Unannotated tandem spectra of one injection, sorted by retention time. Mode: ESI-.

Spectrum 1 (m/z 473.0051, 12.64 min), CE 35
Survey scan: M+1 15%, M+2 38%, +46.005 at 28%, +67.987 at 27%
"m/z","intensità"
"68.995","79"
"92.995","88"
"112.985","88"
"186.998","79"
"204.989","142"
"205.159","145"
"216.989","81"
"224.996","90"
"278.986","146"
"280.984","90"
"298.992","95"
"328.983","999"
"348.989","505"
"368.995","126"

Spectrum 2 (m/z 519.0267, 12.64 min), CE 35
"m/z","intensità"
"92.995","143"
"112.985","154"
"146.987","155"
"254.986","136"
"266.985","199"
"278.985","192"
"284.995","150"
"305.002","156"
"314.985","980"
"328.982","436"
"334.992","999"
"354.997","646"
"375.004","410"
"395.010","178"

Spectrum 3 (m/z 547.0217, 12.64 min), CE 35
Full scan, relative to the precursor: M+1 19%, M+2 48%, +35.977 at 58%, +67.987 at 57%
"m/z","intensità"
"216.989","301"
"240.989","278"
"264.989","298"
"266.986","276"
"290.986","341"
"296.995","341"
"303.004","372"
"314.985","825"
"323.011","435"
"334.991","535"
"342.980","999"
"362.986","925"
"382.992","612"
"402.999","384"

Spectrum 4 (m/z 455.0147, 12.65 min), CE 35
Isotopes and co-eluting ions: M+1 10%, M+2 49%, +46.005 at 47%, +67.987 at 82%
"m/z","intensità"
"92.995","225"
"146.987","211"
"170.987","162"
"180.989","167"
"192.989","223"
"204.989","224"
"240.988","160"
"254.985","217"
"266.986","163"
"290.985","999"
"304.982","305"
"310.992","744"
"328.982","199"
"330.998","561"

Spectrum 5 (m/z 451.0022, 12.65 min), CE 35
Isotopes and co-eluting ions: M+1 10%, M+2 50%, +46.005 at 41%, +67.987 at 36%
"m/z","intensità"
"92.995","294"
"146.987","238"
"154.992","227"
"192.989","235"
"204.989","375"
"240.989","819"
"246.998","260"
"256.983","226"
"260.994","253"
"267.004","299"
"278.985","718"
"306.980","999"
"326.986","550"
"346.992","281"

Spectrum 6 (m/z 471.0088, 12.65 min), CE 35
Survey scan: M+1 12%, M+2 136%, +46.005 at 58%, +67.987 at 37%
"m/z","intensità"
"92.995","536"
"112.985","357"
"120.990","367"
"166.992","393"
"170.987","455"
"178.992","491"
"186.998","480"
"204.989","710"
"240.989","717"
"260.995","353"
"278.985","705"
"306.980","999"
"326.986","415"
"346.993","340"

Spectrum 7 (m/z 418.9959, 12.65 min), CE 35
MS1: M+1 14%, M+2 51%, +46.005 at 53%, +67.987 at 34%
"m/z","intensità"
"68.995","289"
"92.995","290"
"108.990","326"
"154.992","395"
"178.992","304"
"192.989","295"
"216.989","405"
"228.988","999"
"234.998","410"
"248.995","281"
"255.004","356"
"266.985","888"
"294.980","592"
"314.986","320"

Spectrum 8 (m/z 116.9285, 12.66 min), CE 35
"m/z","intensità"
"73.029","53"
"99.925","999"
"100.925","73"
"116.928","577"

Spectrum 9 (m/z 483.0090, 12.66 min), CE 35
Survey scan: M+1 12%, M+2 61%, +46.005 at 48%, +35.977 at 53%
"m/z","intensità"
"146.987","205"
"204.989","235"
"216.989","269"
"222.998","239"
"252.989","411"
"266.986","230"
"272.995","373"
"279.004","298"
"290.985","999"
"299.011","233"
"310.992","293"
"318.980","917"
"338.986","720"
"358.992","460"

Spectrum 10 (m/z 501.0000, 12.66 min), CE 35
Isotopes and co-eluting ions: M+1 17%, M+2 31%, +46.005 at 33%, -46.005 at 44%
"m/z","intensità"
"216.988","238"
"228.989","191"
"240.989","301"
"248.995","219"
"276.988","214"
"290.985","999"
"296.995","546"
"310.991","290"
"317.001","476"
"328.982","389"
"337.007","404"
"356.976","599"
"357.013","223"
"376.983","332"

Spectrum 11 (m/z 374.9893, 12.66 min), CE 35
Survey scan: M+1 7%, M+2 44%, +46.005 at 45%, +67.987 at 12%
"m/z","intensità"
"68.995","484"
"92.995","999"
"108.990","387"
"112.985","311"
"128.996","382"
"130.992","642"
"142.992","258"
"146.987","732"
"154.992","515"
"158.987","438"
"170.987","262"
"178.992","293"
"204.988","790"
"242.985","262"

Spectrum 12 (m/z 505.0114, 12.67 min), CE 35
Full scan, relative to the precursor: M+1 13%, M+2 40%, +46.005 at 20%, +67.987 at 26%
"m/z","intensità"
"108.990","74"
"112.985","93"
"146.987","80"
"216.989","93"
"236.995","77"
"240.990","77"
"257.002","73"
"266.986","80"
"290.986","241"
"292.984","81"
"310.992","84"
"340.982","999"
"360.989","440"
"380.995","261"

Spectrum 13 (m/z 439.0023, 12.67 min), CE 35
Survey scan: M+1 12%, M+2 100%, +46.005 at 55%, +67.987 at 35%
"m/z","intensità"
"146.987","452"
"152.996","427"
"154.992","502"
"170.987","733"
"173.002","394"
"178.992","404"
"192.989","426"
"204.989","463"
"216.989","423"
"228.989","747"
"248.995","419"
"266.985","999"
"294.980","569"
"314.986","414"

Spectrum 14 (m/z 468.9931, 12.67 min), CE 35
"m/z","intensità"
"92.995","267"
"112.985","265"
"204.989","356"
"216.988","297"
"228.989","373"
"264.988","397"
"266.985","308"
"278.985","999"
"284.995","482"
"298.992","242"
"305.001","573"
"316.982","360"
"325.007","288"
"344.977","440"

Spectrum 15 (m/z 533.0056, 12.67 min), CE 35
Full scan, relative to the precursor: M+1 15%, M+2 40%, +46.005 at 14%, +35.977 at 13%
"m/z","intensità"
"204.989","339"
"248.995","293"
"266.985","294"
"290.986","351"
"302.985","999"
"308.995","585"
"322.992","547"
"329.001","738"
"340.982","830"
"349.007","459"
"368.976","770"
"369.013","412"
"388.983","449"
"408.989","293"

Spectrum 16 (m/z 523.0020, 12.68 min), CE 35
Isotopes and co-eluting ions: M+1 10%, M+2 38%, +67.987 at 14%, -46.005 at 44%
"m/z","intensità"
"204.989","180"
"216.989","232"
"236.995","187"
"240.989","191"
"246.998","194"
"254.986","222"
"274.993","223"
"290.986","209"
"294.999","185"
"302.986","180"
"309.984","365"
"328.982","395"
"378.978","999"
"398.985","319"

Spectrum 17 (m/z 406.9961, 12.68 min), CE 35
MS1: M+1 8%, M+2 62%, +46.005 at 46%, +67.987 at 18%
"m/z","intensità"
"92.995","925"
"120.990","423"
"130.992","661"
"142.992","489"
"158.987","458"
"161.002","538"
"170.987","866"
"178.993","764"
"180.989","492"
"190.993","800"
"216.988","999"
"254.986","537"
"282.980","519"
"339.199","747"

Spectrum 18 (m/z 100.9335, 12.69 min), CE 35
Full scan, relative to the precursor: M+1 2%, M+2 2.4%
"m/z","intensità"
"57.034","24"
"83.930","577"
"100.933","999"

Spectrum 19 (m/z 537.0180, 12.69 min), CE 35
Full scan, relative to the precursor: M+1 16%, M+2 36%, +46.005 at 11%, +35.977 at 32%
"m/z","intensità"
"92.995","104"
"112.985","152"
"204.989","126"
"216.989","102"
"228.989","112"
"266.986","122"
"302.986","218"
"304.983","99"
"322.992","150"
"324.990","99"
"352.982","999"
"372.988","642"
"392.995","348"
"413.002","169"

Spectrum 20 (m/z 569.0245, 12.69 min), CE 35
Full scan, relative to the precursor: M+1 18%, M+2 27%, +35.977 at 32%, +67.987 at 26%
"m/z","intensità"
"92.995","88"
"112.985","157"
"228.989","90"
"266.986","91"
"283.263","120"
"290.986","114"
"314.986","139"
"334.992","146"
"354.998","94"
"364.982","999"
"384.989","484"
"404.995","355"
"425.001","240"
"445.008","107"

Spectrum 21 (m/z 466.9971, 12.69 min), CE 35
"m/z","intensità"
"92.995","791"
"96.960","723"
"128.996","626"
"152.996","668"
"170.987","919"
"182.987","624"
"228.989","909"
"256.983","907"
"266.985","962"
"278.986","707"
"294.980","655"
"302.985","999"
"322.992","716"
"340.982","630"

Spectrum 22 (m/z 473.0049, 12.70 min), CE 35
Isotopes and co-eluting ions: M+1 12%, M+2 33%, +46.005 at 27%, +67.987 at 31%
"m/z","intensità"
"68.995","120"
"92.995","119"
"112.985","110"
"146.987","103"
"170.987","106"
"192.989","102"
"204.989","165"
"205.159","170"
"278.986","169"
"280.983","106"
"298.992","154"
"328.983","999"
"348.989","484"
"368.995","157"

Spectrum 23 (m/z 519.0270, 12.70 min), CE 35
"m/z","intensità"
"112.985","172"
"192.989","220"
"204.989","183"
"216.989","234"
"254.986","193"
"266.985","243"
"278.986","266"
"286.992","155"
"314.985","999"
"328.982","513"
"334.992","999"
"354.997","725"
"375.004","384"
"395.010","156"

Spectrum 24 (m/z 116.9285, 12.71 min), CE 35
"m/z","intensità"
"73.029","46"
"99.925","999"
"100.925","63"
"116.928","559"

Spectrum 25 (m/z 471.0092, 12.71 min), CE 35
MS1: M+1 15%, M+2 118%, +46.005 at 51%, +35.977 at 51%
"m/z","intensità"
"92.995","518"
"112.985","404"
"120.990","409"
"170.987","534"
"178.993","443"
"186.998","423"
"192.989","487"
"204.989","738"
"240.989","677"
"242.985","418"
"278.985","810"
"306.980","999"
"326.986","508"
"346.992","380"

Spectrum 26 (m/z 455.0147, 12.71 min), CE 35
"m/z","intensità"
"92.995","229"
"112.985","152"
"146.987","178"
"192.989","223"
"204.989","216"
"216.989","141"
"240.989","156"
"254.986","186"
"266.987","147"
"290.986","999"
"304.983","288"
"310.992","528"
"328.983","239"
"330.999","453"

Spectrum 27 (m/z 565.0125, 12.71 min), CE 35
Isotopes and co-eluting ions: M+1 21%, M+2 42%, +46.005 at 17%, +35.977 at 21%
"m/z","intensità"
"240.989","301"
"272.995","334"
"290.986","305"
"314.985","999"
"320.995","532"
"334.992","384"
"341.001","716"
"352.982","804"
"361.007","544"
"372.988","325"
"380.976","922"
"381.012","470"
"400.983","583"
"420.990","440"

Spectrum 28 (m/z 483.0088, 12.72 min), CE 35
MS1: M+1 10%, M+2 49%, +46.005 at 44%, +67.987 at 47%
"m/z","intensità"
"170.987","263"
"216.989","301"
"240.989","228"
"252.988","387"
"266.985","258"
"272.994","423"
"279.004","310"
"290.985","999"
"299.011","213"
"310.991","227"
"318.980","973"
"338.986","672"
"358.992","366"
"403.070","234"

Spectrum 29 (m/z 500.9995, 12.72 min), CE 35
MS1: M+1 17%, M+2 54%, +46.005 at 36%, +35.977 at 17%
"m/z","intensità"
"92.995","186"
"112.985","211"
"216.989","198"
"240.989","260"
"276.989","219"
"290.986","999"
"296.995","505"
"297.153","203"
"310.992","227"
"317.002","373"
"328.983","403"
"337.008","291"
"356.977","529"
"376.984","342"

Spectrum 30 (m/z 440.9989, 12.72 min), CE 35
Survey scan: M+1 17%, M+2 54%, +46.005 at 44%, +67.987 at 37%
"m/z","intensità"
"92.995","191"
"108.990","179"
"112.985","198"
"116.995","400"
"146.987","156"
"170.987","168"
"216.989","157"
"240.988","159"
"266.985","804"
"268.983","237"
"272.995","161"
"314.986","212"
"316.982","999"
"336.989","420"

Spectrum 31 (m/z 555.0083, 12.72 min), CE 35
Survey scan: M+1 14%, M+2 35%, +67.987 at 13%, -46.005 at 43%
"m/z","intensità"
"112.985","179"
"146.987","154"
"204.989","198"
"216.988","150"
"248.995","171"
"266.986","279"
"286.992","170"
"290.986","216"
"302.986","167"
"324.989","147"
"340.982","431"
"360.989","159"
"390.978","999"
"410.985","288"

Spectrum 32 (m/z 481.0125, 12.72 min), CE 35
"m/z","intensità"
"92.995","378"
"96.960","745"
"152.996","408"
"170.987","410"
"240.989","515"
"252.989","470"
"255.232","999"
"268.983","589"
"272.995","700"
"283.263","479"
"288.990","482"
"290.986","668"
"316.984","410"
"356.976","375"

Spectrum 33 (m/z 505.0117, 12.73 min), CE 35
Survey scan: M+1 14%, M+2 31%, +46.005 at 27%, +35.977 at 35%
"m/z","intensità"
"112.985","104"
"130.992","83"
"146.987","83"
"152.996","89"
"192.989","83"
"204.989","100"
"216.989","106"
"264.990","98"
"266.986","105"
"290.986","278"
"292.984","102"
"340.982","999"
"360.989","371"
"380.995","223"

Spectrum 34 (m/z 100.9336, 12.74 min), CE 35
"m/z","intensità"
"83.930","630"
"100.933","999"

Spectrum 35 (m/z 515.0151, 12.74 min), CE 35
"m/z","intensità"
"112.985","402"
"204.989","353"
"216.989","322"
"228.989","362"
"264.988","502"
"284.994","452"
"291.004","317"
"302.985","911"
"305.002","318"
"311.010","313"
"322.992","561"
"330.980","953"
"350.986","999"
"370.992","690"

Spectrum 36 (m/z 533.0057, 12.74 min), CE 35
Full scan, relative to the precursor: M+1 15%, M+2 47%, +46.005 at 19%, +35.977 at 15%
"m/z","intensità"
"204.989","356"
"228.989","321"
"240.989","277"
"248.995","275"
"272.995","339"
"290.985","489"
"302.986","999"
"308.995","721"
"322.992","497"
"329.001","592"
"340.982","997"
"349.007","483"
"368.976","632"
"388.983","510"

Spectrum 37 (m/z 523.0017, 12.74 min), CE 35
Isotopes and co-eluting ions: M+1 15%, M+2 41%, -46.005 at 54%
"m/z","intensità"
"108.990","220"
"112.985","282"
"216.989","252"
"236.995","196"
"254.986","202"
"274.992","197"
"292.984","206"
"298.992","198"
"309.984","274"
"319.000","196"
"328.982","423"
"339.006","193"
"378.978","999"
"398.985","324"

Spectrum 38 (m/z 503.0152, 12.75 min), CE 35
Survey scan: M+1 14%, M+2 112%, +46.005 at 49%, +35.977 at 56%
"m/z","intensità"
"92.995","493"
"112.985","355"
"146.987","436"
"170.987","530"
"178.992","386"
"204.989","364"
"216.989","361"
"272.995","450"
"290.986","999"
"310.992","359"
"318.980","964"
"338.986","679"
"358.992","397"
"378.978","385"

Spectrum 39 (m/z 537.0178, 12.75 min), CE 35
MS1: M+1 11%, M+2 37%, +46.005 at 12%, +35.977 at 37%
"m/z","intensità"
"68.995","123"
"92.995","119"
"112.985","201"
"204.989","149"
"228.989","110"
"242.986","110"
"248.995","125"
"266.985","117"
"302.986","206"
"322.992","146"
"352.982","999"
"372.988","697"
"392.995","323"
"413.001","208"

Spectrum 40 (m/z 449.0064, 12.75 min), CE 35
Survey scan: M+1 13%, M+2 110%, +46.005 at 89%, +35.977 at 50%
"m/z","intensità"
"92.995","604"
"108.990","556"
"112.985","463"
"116.995","438"
"146.987","499"
"170.987","672"
"178.993","459"
"228.988","752"
"240.989","999"
"256.983","945"
"260.995","561"
"264.988","562"
"278.985","806"
"302.986","519"

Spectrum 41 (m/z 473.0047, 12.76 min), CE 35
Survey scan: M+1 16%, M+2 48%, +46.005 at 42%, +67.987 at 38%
"m/z","intensità"
"112.985","177"
"146.987","227"
"180.989","183"
"186.998","134"
"204.989","283"
"205.159","215"
"224.996","138"
"278.985","215"
"280.983","151"
"298.992","158"
"326.985","164"
"328.982","999"
"348.988","482"
"368.994","144"

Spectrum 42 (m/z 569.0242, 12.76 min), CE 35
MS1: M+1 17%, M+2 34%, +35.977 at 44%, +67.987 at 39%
"m/z","intensità"
"112.985","174"
"170.987","138"
"204.989","124"
"266.985","133"
"278.986","128"
"283.263","336"
"314.985","184"
"328.982","161"
"334.992","165"
"364.982","999"
"384.988","575"
"404.994","349"
"425.001","223"
"445.007","133"

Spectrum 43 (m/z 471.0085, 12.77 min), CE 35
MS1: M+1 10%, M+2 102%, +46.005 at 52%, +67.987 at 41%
"m/z","intensità"
"92.995","510"
"112.985","705"
"146.987","542"
"158.987","447"
"170.987","504"
"178.993","593"
"186.998","515"
"192.988","439"
"204.989","600"
"216.988","605"
"240.989","595"
"278.985","999"
"306.981","939"
"326.987","519"

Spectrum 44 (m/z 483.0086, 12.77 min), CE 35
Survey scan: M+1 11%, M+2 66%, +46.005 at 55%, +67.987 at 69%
"m/z","intensità"
"112.985","250"
"146.987","243"
"170.987","251"
"192.989","224"
"216.989","328"
"252.989","488"
"266.986","253"
"272.995","320"
"279.004","230"
"290.985","999"
"310.992","294"
"318.980","875"
"338.986","733"
"358.993","401"

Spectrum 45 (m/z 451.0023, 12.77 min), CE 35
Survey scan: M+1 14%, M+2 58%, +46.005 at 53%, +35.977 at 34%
"m/z","intensità"
"92.995","285"
"112.985","330"
"204.989","310"
"216.989","301"
"228.988","312"
"240.989","704"
"246.998","314"
"260.995","253"
"267.004","309"
"278.985","818"
"306.980","999"
"326.986","496"
"346.992","255"
"390.979","274"

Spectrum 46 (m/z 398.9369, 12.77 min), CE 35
"m/z","intensità"
"79.957","999"
"96.960","151"
"98.955","603"
"112.985","88"
"116.995","90"
"118.992","189"
"178.992","123"
"190.992","95"
"206.986","93"
"210.998","102"
"228.989","90"
"231.005","86"
"290.985","122"
"398.936","211"

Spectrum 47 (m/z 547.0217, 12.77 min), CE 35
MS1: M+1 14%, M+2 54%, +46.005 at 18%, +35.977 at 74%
"m/z","intensità"
"112.985","343"
"204.989","312"
"228.989","311"
"276.989","353"
"290.985","398"
"296.995","468"
"314.986","856"
"317.002","330"
"323.011","308"
"334.992","486"
"342.980","998"
"362.986","999"
"382.992","718"
"402.999","404"

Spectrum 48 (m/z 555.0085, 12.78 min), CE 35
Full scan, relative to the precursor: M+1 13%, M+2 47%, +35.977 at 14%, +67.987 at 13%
"m/z","intensità"
"112.985","194"
"146.987","154"
"204.989","163"
"252.989","142"
"266.986","194"
"304.982","143"
"314.985","151"
"330.999","159"
"340.982","415"
"390.979","999"
"410.985","376"
"430.992","190"
"463.415","216"
"481.424","355"

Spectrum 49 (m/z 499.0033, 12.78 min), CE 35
"m/z","intensità"
"92.995","563"
"112.985","552"
"146.987","500"
"170.987","651"
"190.993","490"
"214.993","528"
"216.989","570"
"240.989","999"
"268.983","630"
"278.985","545"
"288.990","551"
"290.986","892"
"306.980","543"
"314.986","701"

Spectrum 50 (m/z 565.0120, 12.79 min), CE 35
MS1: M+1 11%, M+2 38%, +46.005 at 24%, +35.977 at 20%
"m/z","intensità"
"112.985","306"
"264.989","266"
"266.986","331"
"272.995","336"
"302.986","292"
"314.986","999"
"320.995","454"
"334.992","447"
"341.001","441"
"352.981","842"
"361.007","460"
"380.976","840"
"400.983","508"
"420.989","480"

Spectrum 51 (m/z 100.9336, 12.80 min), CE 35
"m/z","intensità"
"83.930","588"
"100.933","999"

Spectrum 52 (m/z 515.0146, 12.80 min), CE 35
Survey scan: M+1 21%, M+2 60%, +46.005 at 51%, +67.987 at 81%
"m/z","intensità"
"68.995","307"
"112.985","464"
"146.987","335"
"192.989","372"
"204.989","309"
"228.989","368"
"264.989","334"
"284.995","381"
"302.985","999"
"322.992","521"
"330.980","920"
"350.986","891"
"370.992","601"
"390.999","321"

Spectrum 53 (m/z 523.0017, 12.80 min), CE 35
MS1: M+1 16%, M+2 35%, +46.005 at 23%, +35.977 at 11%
"m/z","intensità"
"112.985","225"
"192.989","186"
"216.989","279"
"254.985","218"
"268.983","181"
"274.993","180"
"290.986","205"
"295.000","210"
"298.993","189"
"302.986","209"
"309.984","275"
"328.982","302"
"378.979","999"
"398.985","350"

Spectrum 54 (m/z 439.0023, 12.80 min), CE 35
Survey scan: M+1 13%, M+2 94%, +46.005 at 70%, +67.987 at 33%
"m/z","intensità"
"68.995","401"
"92.995","519"
"146.987","637"
"152.996","397"
"170.987","462"
"178.992","495"
"204.989","380"
"216.989","514"
"222.998","400"
"228.989","551"
"248.995","411"
"266.985","999"
"294.980","506"
"314.986","512"

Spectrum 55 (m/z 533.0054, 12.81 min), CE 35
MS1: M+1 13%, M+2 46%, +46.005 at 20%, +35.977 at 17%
"m/z","intensità"
"112.985","384"
"146.987","340"
"204.989","340"
"266.986","416"
"290.985","339"
"302.985","999"
"308.995","384"
"322.992","559"
"329.001","551"
"340.982","831"
"349.007","449"
"368.976","874"
"388.983","545"
"408.989","322"

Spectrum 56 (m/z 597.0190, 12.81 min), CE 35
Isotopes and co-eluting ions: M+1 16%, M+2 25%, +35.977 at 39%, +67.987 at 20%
"m/z","intensità"
"266.986","458"
"290.985","356"
"296.995","393"
"326.986","669"
"332.995","460"
"346.991","519"
"364.981","999"
"366.998","413"
"373.007","365"
"384.987","416"
"392.976","875"
"412.984","631"
"432.989","424"
"452.996","355"

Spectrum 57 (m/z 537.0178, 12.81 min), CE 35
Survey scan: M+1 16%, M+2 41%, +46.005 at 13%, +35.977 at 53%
"m/z","intensità"
"68.995","165"
"112.985","270"
"146.987","140"
"192.989","143"
"228.989","153"
"254.986","143"
"266.985","167"
"302.986","208"
"322.992","203"
"324.990","152"
"352.982","999"
"372.988","773"
"392.994","411"
"413.002","187"

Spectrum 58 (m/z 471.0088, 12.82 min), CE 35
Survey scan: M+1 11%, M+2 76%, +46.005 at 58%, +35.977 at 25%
"m/z","intensità"
"92.995","546"
"112.985","672"
"120.990","520"
"170.987","494"
"178.993","537"
"186.998","480"
"204.989","678"
"216.989","624"
"240.988","712"
"242.986","534"
"260.994","497"
"278.985","999"
"306.980","919"
"326.986","637"

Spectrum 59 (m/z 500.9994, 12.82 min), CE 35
"m/z","intensità"
"92.995","226"
"112.985","304"
"192.989","202"
"204.989","236"
"216.989","238"
"240.989","324"
"290.985","999"
"296.995","408"
"310.992","226"
"317.002","428"
"328.982","353"
"337.008","365"
"356.977","547"
"376.982","346"

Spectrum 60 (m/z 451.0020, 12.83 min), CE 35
"m/z","intensità"
"68.995","360"
"92.995","441"
"96.960","448"
"112.985","435"
"204.989","363"
"228.989","362"
"240.989","888"
"246.998","370"
"260.995","396"
"278.985","732"
"287.010","394"
"306.980","999"
"326.986","579"
"390.979","354"

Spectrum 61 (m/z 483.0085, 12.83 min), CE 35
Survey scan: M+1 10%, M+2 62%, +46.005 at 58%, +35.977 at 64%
"m/z","intensità"
"68.995","255"
"112.985","238"
"204.989","247"
"216.989","272"
"252.989","461"
"266.986","288"
"268.984","238"
"272.995","357"
"279.004","264"
"290.985","999"
"310.992","239"
"318.980","906"
"338.986","648"
"358.992","404"

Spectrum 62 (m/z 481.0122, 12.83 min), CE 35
"m/z","intensità"
"78.959","155"
"92.995","170"
"152.996","157"
"240.989","183"
"252.989","177"
"255.232","999"
"256.236","270"
"268.984","225"
"272.995","278"
"283.263","487"
"284.267","220"
"290.986","260"
"293.002","160"
"316.985","150"

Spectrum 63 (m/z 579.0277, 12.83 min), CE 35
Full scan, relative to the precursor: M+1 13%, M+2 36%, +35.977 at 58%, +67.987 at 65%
"m/z","intensità"
"112.985","405"
"182.987","332"
"216.989","320"
"277.216","350"
"290.985","402"
"302.986","402"
"308.995","346"
"326.985","796"
"340.982","400"
"346.992","602"
"354.980","610"
"374.986","999"
"394.992","662"
"414.999","428"

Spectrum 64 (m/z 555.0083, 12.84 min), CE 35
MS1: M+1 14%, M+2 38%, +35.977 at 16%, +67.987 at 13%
"m/z","intensità"
"68.995","163"
"108.990","143"
"112.985","250"
"228.989","136"
"266.985","198"
"286.992","145"
"306.999","184"
"314.985","149"
"326.986","136"
"340.982","410"
"360.988","146"
"390.979","999"
"410.985","363"
"430.991","143"

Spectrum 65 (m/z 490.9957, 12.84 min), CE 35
"m/z","intensità"
"92.995","263"
"112.985","270"
"170.987","205"
"204.988","289"
"242.986","329"
"252.989","236"
"262.992","296"
"282.999","309"
"290.985","240"
"306.999","226"
"316.982","452"
"318.980","308"
"366.978","999"
"386.984","217"

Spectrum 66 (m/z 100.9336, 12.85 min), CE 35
"m/z","intensità"
"83.930","607"
"100.933","999"

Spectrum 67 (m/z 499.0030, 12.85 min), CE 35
"m/z","intensità"
"92.995","515"
"108.990","623"
"112.985","655"
"170.987","603"
"216.989","492"
"240.989","671"
"264.989","489"
"268.983","647"
"278.985","654"
"288.989","471"
"290.985","999"
"306.980","667"
"314.986","598"
"328.982","557"

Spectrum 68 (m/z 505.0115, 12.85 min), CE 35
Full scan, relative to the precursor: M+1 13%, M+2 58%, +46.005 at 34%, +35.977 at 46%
"m/z","intensità"
"108.990","133"
"112.985","176"
"170.987","140"
"204.989","146"
"216.989","182"
"236.995","133"
"257.002","128"
"266.986","156"
"290.986","286"
"292.983","156"
"312.989","127"
"340.982","999"
"360.988","523"
"380.995","272"

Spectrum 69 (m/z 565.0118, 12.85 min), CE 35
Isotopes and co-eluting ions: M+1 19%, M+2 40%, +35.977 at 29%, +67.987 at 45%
"m/z","intensità"
"112.985","330"
"264.989","314"
"278.986","304"
"302.986","330"
"314.985","999"
"320.995","353"
"334.992","460"
"341.001","552"
"352.982","969"
"354.997","313"
"372.988","302"
"380.976","892"
"400.983","710"
"440.996","330"

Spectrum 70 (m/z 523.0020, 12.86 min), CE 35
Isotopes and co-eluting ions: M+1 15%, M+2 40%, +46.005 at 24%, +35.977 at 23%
"m/z","intensità"
"112.985","294"
"204.989","200"
"216.989","247"
"236.995","230"
"254.986","209"
"274.992","262"
"290.986","247"
"309.984","329"
"315.006","201"
"328.982","300"
"330.980","241"
"376.982","195"
"378.978","999"
"398.985","426"

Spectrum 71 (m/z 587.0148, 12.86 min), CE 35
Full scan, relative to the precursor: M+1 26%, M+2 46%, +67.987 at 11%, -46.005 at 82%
"m/z","intensità"
"108.990","148"
"112.985","318"
"216.989","204"
"232.983","155"
"240.989","139"
"266.986","183"
"298.993","138"
"302.986","165"
"352.982","251"
"372.988","181"
"402.979","999"
"422.985","531"
"442.990","234"
"462.998","160"

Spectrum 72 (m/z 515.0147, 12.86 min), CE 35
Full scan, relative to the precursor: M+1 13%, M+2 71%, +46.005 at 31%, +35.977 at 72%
"m/z","intensità"
"68.995","405"
"92.995","362"
"112.985","410"
"204.989","309"
"228.989","373"
"244.984","302"
"264.989","530"
"284.995","439"
"302.986","937"
"305.001","314"
"322.992","579"
"330.980","999"
"350.986","866"
"370.992","551"

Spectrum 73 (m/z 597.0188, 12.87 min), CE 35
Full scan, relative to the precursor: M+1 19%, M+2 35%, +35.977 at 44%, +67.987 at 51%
"m/z","intensità"
"112.985","597"
"192.989","351"
"228.989","377"
"266.986","393"
"290.985","372"
"326.986","646"
"332.995","352"
"346.992","487"
"364.982","956"
"373.007","456"
"384.988","376"
"392.977","999"
"412.983","790"
"432.988","533"

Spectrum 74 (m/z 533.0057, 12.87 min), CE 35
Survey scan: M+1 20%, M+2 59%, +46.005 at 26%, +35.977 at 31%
"m/z","intensità"
"108.990","375"
"112.985","576"
"192.989","375"
"264.989","382"
"272.995","457"
"290.985","402"
"302.986","999"
"308.995","631"
"322.992","539"
"329.001","448"
"340.982","977"
"368.976","986"
"388.983","599"
"408.989","385"

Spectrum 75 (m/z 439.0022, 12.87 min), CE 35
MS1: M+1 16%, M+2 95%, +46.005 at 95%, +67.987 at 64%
"m/z","intensità"
"68.995","483"
"92.995","575"
"146.987","548"
"152.996","599"
"170.987","582"
"173.002","654"
"178.992","526"
"180.989","546"
"216.989","637"
"222.999","643"
"228.989","744"
"266.985","999"
"294.980","562"
"314.986","583"

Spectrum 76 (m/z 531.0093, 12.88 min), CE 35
"m/z","intensità"
"92.995","479"
"112.985","622"
"170.987","569"
"204.989","491"
"228.989","598"
"252.989","624"
"290.985","761"
"302.985","999"
"318.980","824"
"322.992","996"
"326.986","500"
"340.982","565"
"342.998","517"
"346.992","451"

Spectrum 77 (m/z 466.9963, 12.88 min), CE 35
"m/z","intensità"
"92.995","591"
"96.960","999"
"112.985","708"
"146.987","614"
"154.992","589"
"170.987","868"
"178.992","704"
"216.989","649"
"228.989","934"
"256.983","632"
"266.985","901"
"278.985","849"
"290.986","605"
"302.986","757"

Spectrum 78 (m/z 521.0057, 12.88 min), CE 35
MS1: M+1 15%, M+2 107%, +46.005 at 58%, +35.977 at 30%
"m/z","intensità"
"92.995","166"
"112.985","999"
"146.987","168"
"170.987","204"
"204.989","203"
"216.989","297"
"242.985","231"
"254.986","194"
"264.989","158"
"290.985","425"
"310.991","163"
"328.983","226"
"356.977","211"
"376.983","170"

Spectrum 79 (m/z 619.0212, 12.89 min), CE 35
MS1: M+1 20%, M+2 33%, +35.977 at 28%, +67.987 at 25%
"m/z","intensità"
"108.990","159"
"112.985","213"
"216.989","140"
"232.984","135"
"254.986","149"
"266.986","176"
"290.986","145"
"364.982","248"
"384.988","156"
"386.987","157"
"414.979","999"
"434.985","436"
"454.991","291"
"474.997","209"

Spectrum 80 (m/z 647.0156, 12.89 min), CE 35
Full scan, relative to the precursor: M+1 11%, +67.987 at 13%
"m/z","intensità"
"112.985","407"
"266.986","457"
"290.986","379"
"326.985","560"
"376.982","999"
"382.991","610"
"396.989","540"
"402.998","477"
"414.980","509"
"423.005","493"
"442.974","803"
"462.979","495"
"482.985","479"
"502.991","384"

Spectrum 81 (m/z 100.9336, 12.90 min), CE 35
"m/z","intensità"
"83.930","685"
"100.933","999"

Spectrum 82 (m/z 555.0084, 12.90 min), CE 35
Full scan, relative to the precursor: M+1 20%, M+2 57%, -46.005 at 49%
"m/z","intensità"
"112.985","342"
"204.989","179"
"216.989","183"
"254.986","196"
"266.986","253"
"279.004","193"
"286.992","221"
"307.000","234"
"314.986","173"
"340.982","324"
"342.980","186"
"390.978","999"
"410.986","414"
"430.992","231"

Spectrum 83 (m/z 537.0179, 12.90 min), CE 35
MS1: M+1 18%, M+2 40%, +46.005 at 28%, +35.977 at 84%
"m/z","intensità"
"68.995","222"
"92.995","213"
"112.985","661"
"192.988","206"
"204.989","244"
"216.989","206"
"248.995","233"
"266.985","235"
"302.986","264"
"304.983","209"
"322.992","216"
"352.982","999"
"372.988","726"
"392.994","377"

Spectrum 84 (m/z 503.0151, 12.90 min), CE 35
"m/z","intensità"
"92.995","560"
"112.985","584"
"146.987","404"
"170.987","510"
"178.992","403"
"190.993","397"
"204.989","621"
"216.989","592"
"272.995","544"
"290.986","986"
"310.992","414"
"318.980","999"
"338.986","640"
"358.993","512"

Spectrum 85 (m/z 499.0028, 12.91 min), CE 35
"m/z","intensità"
"92.995","359"
"112.985","444"
"146.987","321"
"170.987","370"
"216.989","349"
"240.988","468"
"268.983","514"
"278.985","436"
"288.990","370"
"290.985","999"
"306.980","517"
"310.992","529"
"314.986","436"
"352.982","362"

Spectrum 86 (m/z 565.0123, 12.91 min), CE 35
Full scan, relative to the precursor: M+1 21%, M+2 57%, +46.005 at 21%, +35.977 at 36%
"m/z","intensità"
"112.985","423"
"204.989","311"
"216.989","372"
"220.983","314"
"228.989","310"
"264.989","315"
"279.232","513"
"314.985","705"
"334.992","377"
"341.002","407"
"352.982","837"
"380.977","999"
"400.983","667"
"420.989","483"

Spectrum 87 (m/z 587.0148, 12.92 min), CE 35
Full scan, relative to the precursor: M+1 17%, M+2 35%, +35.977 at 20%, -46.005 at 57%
"m/z","intensità"
"92.995","168"
"112.985","303"
"170.987","172"
"182.987","152"
"192.989","197"
"204.989","154"
"278.985","156"
"286.992","155"
"290.986","206"
"298.993","214"
"352.982","296"
"402.979","999"
"422.985","508"
"442.991","348"

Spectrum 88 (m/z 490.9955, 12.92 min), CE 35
"m/z","intensità"
"92.995","462"
"108.990","526"
"112.985","533"
"116.995","386"
"146.987","481"
"180.989","418"
"204.989","490"
"216.989","391"
"234.999","418"
"242.986","553"
"262.993","595"
"282.999","713"
"316.982","571"
"366.979","999"

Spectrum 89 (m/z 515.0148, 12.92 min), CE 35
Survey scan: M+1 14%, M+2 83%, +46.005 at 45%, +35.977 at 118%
"m/z","intensità"
"68.995","371"
"112.985","671"
"146.987","377"
"228.988","486"
"232.983","373"
"264.989","430"
"266.986","375"
"278.986","406"
"284.994","443"
"302.985","999"
"322.992","503"
"330.980","809"
"350.986","927"
"370.992","619"

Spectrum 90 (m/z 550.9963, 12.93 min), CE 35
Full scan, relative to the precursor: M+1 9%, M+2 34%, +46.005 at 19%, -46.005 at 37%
"m/z","intensità"
"112.985","463"
"146.987","324"
"192.989","404"
"204.989","396"
"216.989","399"
"246.999","284"
"266.985","412"
"290.985","687"
"326.986","654"
"340.982","999"
"346.991","818"
"366.997","463"
"387.004","330"
"406.974","325"

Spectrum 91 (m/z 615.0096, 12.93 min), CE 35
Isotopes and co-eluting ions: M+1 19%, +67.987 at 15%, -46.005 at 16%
"m/z","intensità"
"112.985","363"
"266.985","320"
"290.986","396"
"314.986","472"
"350.986","398"
"352.981","368"
"364.982","999"
"370.991","624"
"384.989","388"
"390.998","659"
"402.979","503"
"430.973","508"
"431.010","297"
"470.986","330"

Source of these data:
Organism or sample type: Homo sapiens
Acquired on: Thermo Orbitrap Fusion Lumos Tribrid
Sample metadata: material: bone marrow serum; time: day 28 after CAR T infusion; method: reversed-phase negative; clinical group: leukemia, short-term responder to CD19 CAR T therapy; treatment: CD19 CAR T cell therapy; sample source: Bone marrow serum
Dataset: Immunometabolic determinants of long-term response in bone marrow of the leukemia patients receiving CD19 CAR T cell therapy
